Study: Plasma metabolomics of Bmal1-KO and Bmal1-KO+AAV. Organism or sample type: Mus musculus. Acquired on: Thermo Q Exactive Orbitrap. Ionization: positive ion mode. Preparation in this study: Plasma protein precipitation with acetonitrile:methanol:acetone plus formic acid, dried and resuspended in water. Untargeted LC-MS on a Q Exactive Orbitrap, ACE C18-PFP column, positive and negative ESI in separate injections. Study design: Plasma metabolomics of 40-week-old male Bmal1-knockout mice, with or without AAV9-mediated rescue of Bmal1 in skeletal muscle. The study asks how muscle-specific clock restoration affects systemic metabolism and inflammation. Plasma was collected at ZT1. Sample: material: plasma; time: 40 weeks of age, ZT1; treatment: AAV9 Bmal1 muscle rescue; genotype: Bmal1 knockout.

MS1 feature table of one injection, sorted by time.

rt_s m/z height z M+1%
90 320.090 2.0e5 - -
90 365.069 1.4e5 - -
90 105.037 1.2e5 - -
90 105.003 1.2e5 - -
90 127.112 4.5e5 - -
90 221.153 3.8e5 - -
90 213.009 2.3e5 - -
90 159.138 2.1e5 - -
90 174.035 1.9e5 - -
90 87.027 1.8e5 - -
90 207.174 1.7e5 - -
90 263.123 1.6e5 - -
90 74.061 1.6e5 - -
90 119.082 1.4e5 - -
91 256.128 6.7e5 1 16
91 74.024 4.2e5 - -
91 135.044 4.0e5 - -
91 134.031 2.6e5 - -
91 151.111 2.5e5 - -
91 212.015 2.4e5 - -
91 441.122 1.9e5 - -
91 166.053 3.1e5 - -
91 194.022 2.0e5 - -
91 105.052 1.8e5 - -
91 90.037 1.5e5 - -
91 88.034 1.2e5 - -
91 242.113 5.9e5 - -
91 276.154 3.7e5 - -
91 155.106 2.9e5 - -
91 199.169 2.7e5 - -
91 254.065 1.2e5 - -
91 79.018 7.4e5 - -
91 247.092 6.4e5 1 15
91 143.106 3.7e5 - -
91 81.070 2.7e5 - -
91 157.122 2.6e5 - -
91 129.127 2.4e5 - -
91 188.013 1.3e5 - -
92 70.013 2.6e5 - -
92 375.095 1.5e5 - -
